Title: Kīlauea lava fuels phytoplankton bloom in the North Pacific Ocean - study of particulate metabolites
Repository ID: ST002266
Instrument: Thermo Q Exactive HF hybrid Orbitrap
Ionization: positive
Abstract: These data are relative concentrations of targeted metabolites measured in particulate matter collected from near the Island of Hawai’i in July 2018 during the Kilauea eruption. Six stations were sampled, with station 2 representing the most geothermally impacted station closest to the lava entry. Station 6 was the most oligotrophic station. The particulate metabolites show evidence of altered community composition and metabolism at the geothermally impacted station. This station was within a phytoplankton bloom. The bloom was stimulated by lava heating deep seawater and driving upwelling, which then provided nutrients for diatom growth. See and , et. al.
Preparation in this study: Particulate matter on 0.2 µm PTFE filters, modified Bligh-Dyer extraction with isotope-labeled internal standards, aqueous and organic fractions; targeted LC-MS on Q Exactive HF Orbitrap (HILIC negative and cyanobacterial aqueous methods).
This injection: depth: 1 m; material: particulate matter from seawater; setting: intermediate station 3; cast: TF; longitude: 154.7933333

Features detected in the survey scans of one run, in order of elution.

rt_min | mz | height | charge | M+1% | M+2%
0.60 | 327.6117 | 8.9e5 | - | - | -
0.60 | 140.5338 | 8.5e5 | - | - | -
0.60 | 292.6367 | 7.9e5 | - | - | -
0.60 | 304.4676 | 6.6e5 | - | - | -
0.61 | 368.3984 | 8.7e5 | - | - | -
0.61 | 413.8986 | 8.7e5 | - | - | -
0.61 | 308.4300 | 8.6e5 | - | - | -
0.61 | 432.9365 | 8.5e5 | - | - | -
0.61 | 186.4971 | 8.3e5 | - | - | -
0.61 | 433.9332 | 8.3e5 | - | - | -
0.61 | 246.9887 | 8.0e5 | - | - | -
0.61 | 502.8716 | 8.7e5 | - | - | -
0.61 | 433.8845 | 8.6e5 | - | - | -
0.61 | 483.3748 | 8.4e5 | - | - | -
0.61 | 299.9431 | 8.4e5 | - | - | -
0.61 | 298.9334 | 8.3e5 | - | - | -
0.61 | 425.8772 | 7.9e5 | - | - | -
0.61 | 155.9804 | 7.4e5 | - | - | -
0.61 | 196.0389 | 7.3e5 | - | - | -
0.61 | 284.0039 | 6.9e5 | - | - | -
0.61 | 371.9171 | 6.9e5 | - | - | -
0.61 | 351.9117 | 6.8e5 | - | - | -
0.61 | 315.9756 | 6.3e5 | - | - | -
0.62 | 434.8835 | 9.0e5 | - | - | -
0.62 | 333.6032 | 8.8e5 | - | - | -
0.62 | 483.8755 | 8.7e5 | - | - | -
0.62 | 315.4777 | 8.6e5 | - | - | -
0.62 | 178.0151 | 8.4e5 | - | - | -
0.62 | 135.4672 | 7.4e5 | - | - | -
0.62 | 263.9339 | 6.7e5 | - | - | -
0.62 | 171.5095 | 6.7e5 | - | - | -
0.62 | 319.4467 | 6.7e5 | - | - | -
0.62 | 265.9669 | 6.6e5 | - | - | -
0.62 | 327.9764 | 6.5e5 | - | - | -
0.62 | 439.4015 | 5.8e5 | - | - | -
0.62 | 322.9659 | 5.7e5 | - | - | -
0.62 | 260.9879 | 5.4e5 | - | - | -
0.62 | 148.4920 | 8.9e5 | - | - | -
0.62 | 243.5007 | 8.5e5 | - | - | -
0.62 | 338.9120 | 8.4e5 | - | - | -
0.62 | 437.9156 | 8.0e5 | - | - | -
0.62 | 231.9926 | 7.8e5 | - | - | -
0.62 | 148.9906 | 5.5e5 | - | - | -
0.63 | 247.9688 | 8.9e5 | - | - | -
0.63 | 201.9632 | 5.1e5 | - | - | -
0.64 | 166.9163 | 8.2e5 | - | - | -
0.64 | 291.9286 | 8.2e5 | - | - | -
0.64 | 438.9120 | 7.2e5 | - | - | -
0.64 | 168.0162 | 7.6e5 | - | - | -
0.64 | 208.0394 | 5.8e5 | - | - | -
0.68 | 99.9803 | 5.9e5 | - | - | -
0.68 | 308.7586 | 5.0e5 | - | - | -
0.68 | 655.5275 | 4.1e5 | - | - | -
0.69 | 464.6639 | 9.0e5 | - | - | -
0.69 | 159.9356 | 9.0e5 | - | - | -
0.69 | 726.4807 | 8.9e5 | - | - | -
0.69 | 194.8783 | 8.9e5 | - | - | -
0.69 | 544.5899 | 8.6e5 | - | - | -
0.69 | 177.9461 | 8.6e5 | - | - | -
0.69 | 192.8812 | 8.6e5 | - | - | -
0.69 | 252.8368 | 8.6e5 | - | - | -
0.69 | 414.6934 | 8.5e5 | - | - | -
0.69 | 786.4361 | 8.5e5 | - | - | -
0.69 | 600.5514 | 8.4e5 | - | - | -
0.69 | 472.6522 | 8.3e5 | - | - | -
0.69 | 444.6737 | 8.3e5 | - | - | -
0.69 | 310.7600 | 8.1e5 | - | - | -
0.69 | 562.5892 | 8.1e5 | - | - | -
0.69 | 798.4160 | 8.0e5 | - | - | -
0.69 | 588.5692 | 7.9e5 | - | - | -
0.69 | 778.4485 | 7.9e5 | - | - | -
0.69 | 482.6383 | 7.9e5 | - | - | -
0.69 | 540.5959 | 7.9e5 | - | - | -
0.69 | 624.5417 | 7.9e5 | - | - | -
0.69 | 602.5758 | 7.8e5 | - | - | -
0.69 | 566.5833 | 7.8e5 | - | - | -
0.69 | 424.6799 | 7.8e5 | - | - | -
0.69 | 522.6226 | 7.7e5 | - | - | -
0.69 | 720.4900 | 7.7e5 | - | - | -
0.69 | 828.4356 | 7.6e5 | - | - | -
0.69 | 183.0338 | 7.5e5 | - | - | -
0.69 | 390.7199 | 7.4e5 | - | - | -
0.69 | 426.6763 | 7.3e5 | - | - | -
0.69 | 640.5371 | 7.3e5 | - | - | -
0.69 | 250.8397 | 7.3e5 | - | - | -
0.69 | 190.8481 | 7.1e5 | - | - | -
0.69 | 112.8960 | 7.1e5 | - | - | -
0.69 | 219.8913 | 6.9e5 | - | - | -
0.69 | 173.9161 | 6.8e5 | - | - | -
0.69 | 698.4955 | 6.7e5 | - | - | -
0.69 | 800.4126 | 6.7e5 | - | - | -
0.69 | 718.4655 | 6.7e5 | - | - | -
0.69 | 233.8717 | 6.6e5 | - | - | -
0.69 | 192.8452 | 6.6e5 | - | - | -
0.69 | 602.5483 | 6.5e5 | - | - | -
0.69 | 231.8746 | 6.5e5 | - | - | -
0.69 | 356.7349 | 6.5e5 | - | - | -
0.69 | 486.6321 | 6.4e5 | - | - | -
0.69 | 178.8647 | 6.4e5 | - | - | -
0.69 | 658.5102 | 6.3e5 | - | - | -
0.69 | 706.4836 | 6.2e5 | - | - | -
0.69 | 320.7704 | 6.1e5 | - | - | -
0.69 | 554.6025 | 5.9e5 | - | - | -
0.69 | 252.8008 | 5.9e5 | - | - | -
0.69 | 364.7248 | 5.8e5 | - | - | -
0.69 | 716.4681 | 5.8e5 | - | - | -
0.69 | 670.5195 | 5.8e5 | - | - | -
0.69 | 396.7364 | 5.8e5 | - | - | -
0.69 | 119.9877 | 5.8e5 | - | - | -
0.69 | 830.4321 | 5.7e5 | - | - | -
0.69 | 660.5066 | 5.6e5 | - | - | -
0.69 | 826.4382 | 5.4e5 | - | - | -
0.69 | 291.8303 | 5.3e5 | - | - | -
0.69 | 598.5546 | 5.3e5 | - | - | -
0.69 | 532.6076 | 5.2e5 | - | - | -
0.69 | 238.8204 | 5.2e5 | - | - | -
0.69 | 796.4193 | 5.1e5 | - | - | -
0.69 | 840.4003 | 5.1e5 | - | - | -
0.69 | 175.9131 | 5.1e5 | - | - | -
0.69 | 137.9981 | 5.1e5 | - | - | -
0.69 | 760.4481 | 5.1e5 | - | - | -
0.69 | 590.5661 | 4.8e5 | - | - | -
0.69 | 399.7065 | 4.7e5 | - | - | -
0.69 | 740.4565 | 4.6e5 | - | - | -
0.69 | 496.6434 | 4.6e5 | - | - | -
0.69 | 648.5246 | 4.5e5 | - | - | -
0.69 | 708.4805 | 4.2e5 | - | - | -
0.69 | 398.7335 | 4.2e5 | - | - | -
0.69 | 758.4514 | 4.1e5 | - | - | -
0.69 | 368.7156 | 4.1e5 | - | - | -
0.69 | 838.4049 | 4.1e5 | - | - | -
0.69 | 842.3953 | 3.9e5 | - | - | -
0.69 | 720.4626 | 3.9e5 | - | - | -
0.69 | 728.4775 | 3.9e5 | - | - | -
0.69 | 510.6215 | 3.9e5 | - | - | -
0.69 | 650.5211 | 3.8e5 | - | - | -
0.69 | 310.7556 | 3.8e5 | - | - | -
0.69 | 289.8332 | 3.8e5 | - | - | -
0.69 | 765.5106 | 3.7e5 | - | - | -
0.69 | 422.6819 | 3.7e5 | - | - | -
0.69 | 480.6398 | 3.6e5 | - | - | -
0.69 | 538.5983 | 3.6e5 | - | - | -
0.69 | 398.7081 | 3.4e5 | - | - | -
0.69 | 171.0433 | 3.4e5 | - | - | -
0.69 | 202.9594 | 3.3e5 | - | - | -
0.69 | 185.0233 | 3.3e5 | - | - | -
0.69 | 878.3615 | 3.3e5 | - | - | -
0.69 | 338.7781 | 3.0e5 | - | - | -
0.69 | 156.9840 | 2.9e5 | - | - | -
0.69 | 279.8471 | 2.8e5 | - | - | -
0.69 | 474.6926 | 9.0e5 | - | - | -
0.69 | 596.6012 | 8.9e5 | - | - | -
0.69 | 734.5127 | 8.9e5 | - | - | -
0.69 | 712.5183 | 8.4e5 | - | - | -
0.69 | 654.5598 | 8.2e5 | - | - | -
0.69 | 732.5158 | 8.2e5 | - | - | -
0.69 | 790.4744 | 8.1e5 | - | - | -
0.69 | 710.5211 | 7.9e5 | - | - | -
0.69 | 650.5658 | 6.7e5 | - | - | -
0.69 | 730.5186 | 6.2e5 | - | - | -
0.69 | 552.6209 | 5.3e5 | - | - | -
0.69 | 482.6808 | 5.2e5 | - | - | -
0.69 | 540.6398 | 5.2e5 | - | - | -
0.69 | 416.6884 | 4.9e5 | - | - | -
0.69 | 598.5982 | 4.9e5 | - | - | -
0.69 | 656.5571 | 4.9e5 | - | - | -
0.69 | 202.8740 | 4.6e5 | - | - | -
0.69 | 202.8562 | 4.6e5 | - | - | -
0.69 | 358.7289 | 4.5e5 | - | - | -
0.69 | 474.6479 | 4.1e5 | - | - | -
0.69 | 610.5796 | 3.7e5 | - | - | -
0.70 | 183.9449 | 8.1e5 | - | - | -
0.70 | 200.8769 | 8.1e5 | - | - | -
0.70 | 792.4709 | 8.0e5 | - | - | -
0.70 | 562.6341 | 7.2e5 | - | - | -
0.70 | 516.6563 | 7.0e5 | - | - | -
0.70 | 514.6585 | 6.8e5 | - | - | -
0.70 | 318.7917 | 6.5e5 | - | - | -
0.70 | 574.6143 | 6.4e5 | - | - | -
0.70 | 664.5888 | 6.2e5 | - | - | -
0.70 | 620.5924 | 6.0e5 | - | - | -
0.70 | 241.9996 | 6.0e5 | - | - | -
0.70 | 306.8079 | 6.0e5 | - | - | -
0.70 | 504.6755 | 5.4e5 | - | - | -
0.70 | 678.5512 | 5.4e5 | - | - | -
0.70 | 300.7704 | 5.3e5 | - | - | -
0.70 | 98.9203 | 5.2e5 | - | - | -
0.70 | 632.5706 | 5.1e5 | - | - | -
0.70 | 494.6625 | 4.9e5 | - | - | -
0.70 | 260.8327 | 4.6e5 | - | - | -
0.70 | 454.7025 | 4.5e5 | - | - | -
0.70 | 532.6513 | 4.4e5 | - | - | -
0.70 | 612.6044 | 4.4e5 | - | - | -
0.70 | 283.8845 | 4.1e5 | - | - | -
0.70 | 208.0394 | 4.0e5 | - | - | -
0.70 | 406.7654 | 3.9e5 | - | - | -
0.70 | 285.8816 | 3.9e5 | - | - | -
0.70 | 400.7379 | 9.0e5 | - | - | -
0.70 | 396.7437 | 8.6e5 | - | - | -
0.70 | 742.5445 | 8.5e5 | - | - | -
0.70 | 484.7214 | 8.4e5 | - | - | -
0.70 | 328.8203 | 8.1e5 | - | - | -
0.70 | 602.6359 | 8.0e5 | - | - | -
0.70 | 548.6716 | 7.6e5 | - | - | -
0.70 | 686.5828 | 7.5e5 | - | - | -
0.70 | 606.6302 | 7.4e5 | - | - | -
0.70 | 682.5891 | 7.2e5 | - | - | -
0.70 | 662.5917 | 6.8e5 | - | - | -
0.70 | 444.7369 | 6.6e5 | - | - | -
0.70 | 376.7501 | 6.2e5 | - | - | -
0.70 | 740.5477 | 6.1e5 | - | - | -
0.70 | 342.7792 | 6.1e5 | - | - | -
0.70 | 722.5475 | 5.3e5 | - | - | -
0.70 | 660.5947 | 4.9e5 | - | - | -
0.70 | 225.9258 | 4.8e5 | - | - | -
0.70 | 802.4998 | 4.7e5 | - | - | -
0.70 | 674.6176 | 4.4e5 | - | - | -
0.70 | 542.6801 | 4.3e5 | - | - | -
0.70 | 720.5504 | 4.3e5 | - | - | -
0.70 | 504.6920 | 4.1e5 | - | - | -
0.70 | 169.9645 | 3.9e5 | - | - | -
0.70 | 378.7471 | 3.6e5 | - | - | -
0.70 | 222.5891 | 3.5e5 | - | - | -
0.70 | 778.5086 | 3.4e5 | - | - | -
0.70 | 227.9230 | 3.3e5 | - | - | -
0.70 | 185.9778 | 3.1e5 | - | - | -
0.70 | 320.7889 | 3.1e5 | - | - | -
0.71 | 404.8215 | 9.0e5 | - | - | -
0.71 | 470.8121 | 9.0e5 | - | - | -
0.71 | 408.7696 | 8.8e5 | - | - | -
0.71 | 612.6646 | 8.8e5 | - | - | -
0.71 | 494.7503 | 8.7e5 | - | - | -
0.71 | 694.6149 | 8.5e5 | - | - | -
0.71 | 574.7036 | 8.5e5 | - | - | -
0.71 | 440.7858 | 8.5e5 | - | - | -
0.71 | 454.7484 | 8.3e5 | - | - | -
0.71 | 692.6176 | 7.7e5 | - | - | -
0.71 | 614.6616 | 7.5e5 | - | - | -
0.71 | 752.5737 | 7.3e5 | - | - | -
0.71 | 396.7898 | 7.1e5 | - | - | -
0.71 | 406.7725 | 6.8e5 | - | - | -
0.71 | 564.7350 | 6.4e5 | - | - | -
0.71 | 466.7286 | 6.4e5 | - | - | -
0.71 | 702.6466 | 6.4e5 | - | - | -
0.71 | 210.9057 | 6.0e5 | - | - | -
0.71 | 348.8139 | 6.0e5 | - | - | -
0.71 | 270.8614 | 5.8e5 | - | - | -
0.71 | 622.6334 | 5.7e5 | - | - | -
0.71 | 386.7788 | 5.6e5 | - | - | -
0.71 | 672.6205 | 5.5e5 | - | - | -
0.71 | 245.0785 | 5.4e5 | - | - | -
0.71 | 336.8523 | 5.2e5 | - | - | -
0.71 | 632.6621 | 5.2e5 | - | - | -
0.71 | 696.6118 | 4.9e5 | - | - | -
0.71 | 234.8936 | 4.9e5 | - | - | -
0.71 | 280.8903 | 4.1e5 | - | - | -
0.71 | 788.5374 | 3.9e5 | - | - | -
0.71 | 107.9672 | 3.7e5 | - | - | -
0.71 | 412.8533 | 9.0e5 | - | - | -
0.71 | 272.9443 | 8.9e5 | - | - | -
0.71 | 448.8175 | 8.7e5 | - | - | -
0.71 | 388.8617 | 8.6e5 | - | - | -
0.71 | 377.1457 | 8.4e5 | - | - | -
0.71 | 446.8205 | 7.1e5 | - | - | -
0.71 | 220.9345 | 6.6e5 | - | - | -
0.71 | 670.6234 | 5.5e5 | - | - | -
0.71 | 211.1053 | 4.9e5 | - | - | -
0.71 | 193.9737 | 4.3e5 | - | - | -
0.71 | 250.0508 | 4.0e5 | - | - | -
0.71 | 165.0886 | 3.9e5 | - | - | -
0.71 | 185.1148 | 3.7e5 | - | - | -
0.71 | 350.8221 | 3.6e5 | - | - | -
0.71 | 416.7942 | 3.4e5 | - | - | -
0.72 | 229.1547 | 8.5e5 | - | - | -
0.72 | 277.0982 | 7.3e5 | - | - | -
0.72 | 290.8665 | 6.9e5 | - | - | -
0.72 | 232.9080 | 4.8e5 | - | - | -
0.72 | 406.7838 | 4.5e5 | - | - | -
0.72 | 290.8480 | 3.8e5 | - | - | -
0.72 | 252.1441 | 5.8e5 | - | - | -
0.72 | 348.8067 | 4.3e5 | - | - | -
0.72 | 273.9160 | 3.7e5 | - | - | -
0.73 | 123.1147 | 8.5e5 | - | - | -
0.73 | 129.0660 | 6.7e5 | - | - | -
0.73 | 666.5255 | 4.3e5 | - | - | -
0.73 | 153.0394 | 3.1e5 | - | - | -
0.73 | 112.0509 | 6.9e5 | - | - | -
0.73 | 148.0605 | 5.3e5 | - | - | -
0.73 | 270.9644 | 4.5e5 | - | - | -
0.73 | 662.5317 | 3.2e5 | - | - | -
0.73 | 504.6307 | 2.9e5 | - | - | -
0.73 | 255.9874 | 2.8e5 | - | - | -
0.73 | 602.5760 | 2.4e5 | - | - | -
0.74 | 117.0549 | 8.9e5 | - | - | -
0.74 | 190.1074 | 5.9e5 | - | - | -
0.74 | 176.0918 | 5.6e5 | - | - | -
0.74 | 586.5726 | 5.5e5 | - | - | -
0.74 | 366.7219 | 5.2e5 | - | - | -
0.74 | 644.5313 | 4.4e5 | - | - | -
0.74 | 252.8369 | 4.4e5 | - | - | -
0.74 | 233.8718 | 4.3e5 | - | - | -
0.74 | 700.4928 | 4.2e5 | - | - | -
0.74 | 702.4899 | 4.1e5 | - | - | -
0.74 | 484.6354 | 3.8e5 | - | - | -
0.74 | 178.8648 | 3.5e5 | - | - | -
0.74 | 396.7367 | 3.4e5 | - | - | -
0.74 | 414.6936 | 3.4e5 | - | - | -
0.74 | 338.7780 | 3.4e5 | - | - | -
0.74 | 252.8009 | 3.4e5 | - | - | -
0.74 | 704.4869 | 3.3e5 | - | - | -
0.74 | 400.7492 | 3.3e5 | - | - | -
0.74 | 351.7444 | 3.2e5 | - | - | -
0.74 | 472.6525 | 3.1e5 | - | - | -
0.74 | 304.9137 | 3.0e5 | - | - | -
0.74 | 250.8398 | 3.0e5 | - | - | -
0.74 | 486.6323 | 3.0e5 | - | - | -
0.74 | 640.5372 | 2.8e5 | - | - | -
0.74 | 516.6662 | 2.7e5 | - | - | -
0.74 | 302.9167 | 2.5e5 | - | - | -
0.74 | 512.6539 | 2.2e5 | - | - | -
0.74 | 338.7965 | 8.4e5 | - | - | -
0.74 | 340.7935 | 8.4e5 | - | - | -
0.74 | 142.0517 | 7.1e5 | - | - | -
0.74 | 121.0320 | 6.4e5 | - | - | -
0.74 | 224.8762 | 6.3e5 | - | - | -
0.74 | 456.7108 | 6.2e5 | - | - | -
0.74 | 278.9009 | 6.1e5 | - | - | -
0.74 | 336.8595 | 5.3e5 | - | - | -
0.74 | 530.6111 | 5.3e5 | - | - | -
0.74 | 112.0066 | 5.0e5 | - | - | -
0.74 | 192.8813 | 4.9e5 | - | - | -
0.74 | 192.8453 | 4.6e5 | - | - | -
0.74 | 642.5342 | 4.0e5 | - | - | -
0.74 | 291.8304 | 4.0e5 | - | - | -
0.74 | 582.5784 | 3.8e5 | - | - | -
0.74 | 610.5639 | 3.8e5 | - | - | -
0.74 | 189.1234 | 3.8e5 | - | - | -
0.74 | 231.9708 | 3.8e5 | - | - | -
0.74 | 454.7137 | 3.6e5 | - | - | -
0.74 | 542.5938 | 3.6e5 | - | - | -
0.74 | 458.7077 | 3.5e5 | - | - | -
0.74 | 368.7186 | 3.4e5 | - | - | -
0.74 | 346.8883 | 3.4e5 | - | - | -
0.74 | 321.8458 | 3.2e5 | - | - | -
0.74 | 119.0835 | 3.1e5 | - | - | -
0.74 | 588.5695 | 3.1e5 | - | - | -
0.74 | 356.7350 | 3.0e5 | - | - | -
0.74 | 238.8205 | 3.0e5 | - | - | -
0.74 | 646.5283 | 2.9e5 | - | - | -
0.74 | 522.6227 | 2.8e5 | - | - | -
0.74 | 294.8851 | 2.8e5 | - | - | -
0.74 | 175.9131 | 2.7e5 | - | - | -
0.74 | 502.7042 | 2.5e5 | - | - | -
0.74 | 319.8488 | 2.4e5 | - | - | -
0.74 | 238.8531 | 2.2e5 | - | - | -
0.74 | 173.0921 | 2.1e5 | - | - | -
0.75 | 114.0777 | 8.2e5 | - | - | -
0.75 | 398.7521 | 6.3e5 | - | - | -
0.75 | 101.0256 | 5.3e5 | - | - | -
0.75 | 165.0677 | 4.6e5 | - | - | -
0.75 | 394.8183 | 4.3e5 | - | - | -
0.75 | 424.6800 | 3.9e5 | - | - | -
0.75 | 293.7856 | 3.6e5 | - | - | -
0.75 | 130.0864 | 3.5e5 | - | - | -
0.75 | 396.8153 | 3.4e5 | - | - | -
0.75 | 514.6693 | 3.4e5 | - | - | -
0.75 | 464.6640 | 3.3e5 | - | - | -
0.75 | 398.7337 | 3.2e5 | - | - | -
0.75 | 544.5906 | 3.2e5 | - | - | -
0.75 | 247.9485 | 3.0e5 | - | - | -
0.75 | 279.9008 | 2.7e5 | - | - | -
0.75 | 191.0737 | 2.7e5 | - | - | -
0.75 | 572.6283 | 2.6e5 | - | - | -
0.75 | 338.8567 | 2.5e5 | - | - | -
0.75 | 267.0951 | 2.5e5 | - | - | -
0.75 | 330.7464 | 2.4e5 | - | - | -
0.75 | 196.0039 | 2.3e5 | - | - | -
0.75 | 223.0635 | 2.2e5 | - | - | -
0.75 | 323.8430 | 2.1e5 | - | - | -
0.75 | 584.5755 | 5.8e5 | - | - | -
0.75 | 396.7551 | 4.8e5 | - | - | -
0.75 | 174.1125 | 4.7e5 | - | - | -
0.75 | 333.1292 | 4.2e5 | - | - | -
0.75 | 139.1427 | 4.1e5 | - | - | -
0.75 | 444.7453 | 2.7e5 | - | - | -
0.75 | 369.1269 | 2.6e5 | - | - | -
0.75 | 210.8558 | 2.3e5 | - | - | -
0.75 | 258.9810 | 2.2e5 | - | - | -
0.75 | 291.7886 | 2.2e5 | - | - | -
0.76 | 215.0162 | 7.1e5 | - | - | -
0.76 | 187.1077 | 5.8e5 | - | - | -
0.76 | 306.7657 | 4.3e5 | - | - | -
0.76 | 149.0631 | 3.2e5 | - | - | -
0.76 | 158.0812 | 3.0e5 | - | - | -
0.76 | 195.0764 | 2.7e5 | - | - | -
0.76 | 192.1230 | 2.5e5 | - | - | -
0.76 | 214.9426 | 2.5e5 | - | - | -
0.76 | 289.8334 | 2.2e5 | - | - | -
0.76 | 328.8278 | 2.1e5 | - | - | -
0.76 | 185.0309 | 1.8e5 | - | - | -
